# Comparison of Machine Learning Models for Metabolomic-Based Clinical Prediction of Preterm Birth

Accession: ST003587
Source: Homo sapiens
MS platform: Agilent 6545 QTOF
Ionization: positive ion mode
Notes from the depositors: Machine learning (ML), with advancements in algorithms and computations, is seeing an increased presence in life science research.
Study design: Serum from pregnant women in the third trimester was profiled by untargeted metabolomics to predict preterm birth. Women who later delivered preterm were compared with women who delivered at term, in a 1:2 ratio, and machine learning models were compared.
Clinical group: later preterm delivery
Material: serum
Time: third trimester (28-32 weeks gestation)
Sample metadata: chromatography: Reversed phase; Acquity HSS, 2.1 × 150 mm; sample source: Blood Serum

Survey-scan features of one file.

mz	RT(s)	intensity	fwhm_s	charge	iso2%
114.956	759	6.7e2	25	-	-
141.983	759	5.6e2	19	-	-
284.910	760	1.1e3	10	-	-
502.351	764	6.9e2	3	-	-
574.408	765	1.2e3	3	1	-
589.427	768	5.3e2	4	-	-
684.201	769	6.4e2	23	-	-
712.232	770	1.7e3	11	-	-
545.400	770	5.3e2	4	-	-
714.231	770	7.6e2	11	1	-
502.387	770	2.4e3	3	1	-
501.374	771	6.7e2	4	-	-
713.233	771	1.1e3	20	-	-
457.348	772	6.2e2	3	-	-
552.633	772	9.9e2	11	-	-
514.445	773	2.5e3	3	1	-
469.387	773	2.1e3	4	-	-
521.418	774	9.0e2	7	-	-
470.390	774	5.7e2	5	-	-
388.210	774	5.4e2	15	-	-
584.487	776	1.4e3	3	1	-
582.205	776	7.9e2	2	-	-
614.459	776	6.5e2	3	-	-
559.130	776	4.9e2	2	-	-
591.386	777	3.1e3	3	1	-
559.394	777	1.6e3	3	1	-
605.375	777	1.1e3	3	-	-
535.333	777	9.2e2	6	-	-
613.366	777	7.3e2	3	-	-
519.400	777	5.2e2	5	-	-
537.411	777	3.4e3	3	1	-
541.385	777	1.8e3	5	-	-
542.385	777	1.1e3	4	-	-
581.375	777	5.4e2	3	-	-
535.395	777	5.3e2	6	-	-
519.306	778	8.1e2	3	1	-
613.441	778	5.0e2	6	-	-
489.353	778	2.2e3	5	1	-
301.211	778	7.3e2	4	-	-
401.135	778	1.3e3	4	1	-
449.140	778	1.1e3	6	-	-
511.335	778	1.0e3	5	1	-
543.398	778	9.4e2	6	-	-
294.938	778	5.7e2	103	-	-
586.503	779	2.3e3	5	1	-
158.964	779	2.1e3	7	-	-
140.068	779	1.5e3	6	-	-
537.350	779	9.8e2	4	-	-
675.377	779	7.7e2	3	1	-
633.468	779	5.5e2	5	-	-
107.966	779	1.1e3	17	-	-
493.325	779	9.7e2	6	-	-
517.127	779	6.2e2	5	-	-
90.976	779	2.6e3	5	-	-
515.369	779	2.3e3	4	1	-
437.192	779	1.3e3	8	-	-
659.375	779	7.0e2	5	-	-
226.951	780	3.7e3	7	-	-
539.367	780	8.4e2	6	-	-
243.941	780	1.2e3	40	-	-
517.384	780	7.3e2	6	-	-
406.328	783	2.9e3	7	1	-
514.445	784	1.5e3	9	-	-
429.403	784	5.9e2	4	-	-
469.387	784	5.4e2	3	-	-
99.969	785	9.0e2	3	-	-
515.448	786	5.1e2	9	-	-
140.068	786	1.3e3	5	-	-
381.211	786	9.1e2	8	-	-
513.351	787	2.8e3	3	1	-
535.395	787	1.4e3	3	1	-
90.976	787	9.4e2	4	-	-
617.473	787	7.2e2	4	-	-
535.333	787	6.3e2	3	-	-
589.442	787	1.1e3	2	1	-
557.378	787	7.4e2	3	-	-
517.384	787	4.9e2	9	-	-
607.390	788	2.1e3	3	1	-
407.169	788	7.6e2	7	-	-
615.458	788	7.6e2	3	-	-
463.374	788	6.3e2	3	-	-
383.206	788	5.2e2	7	-	-
558.471	788	5.0e2	4	-	-
586.502	789	1.9e3	5	-	-
423.342	789	6.5e2	3	-	-
339.182	789	1.4e3	8	1	36
382.204	790	1.7e3	7	-	-
578.403	792	8.6e2	3	-	-
388.210	793	7.4e2	69	-	-
684.201	795	5.9e2	35	-	-
713.233	796	7.9e2	40	-	-
712.232	797	1.3e3	42	-	-
409.234	799	6.2e2	5	-	-
714.231	805	5.7e2	40	-	-
409.234	809	1.1e3	4	-	-
412.319	821	5.6e2	222	-	-
483.306	822	9.1e2	4	1	-
365.135	831	1.3e3	97	-	-
243.884	833	3.0e3	44	-	-
430.912	839	5.1e2	126	-	-
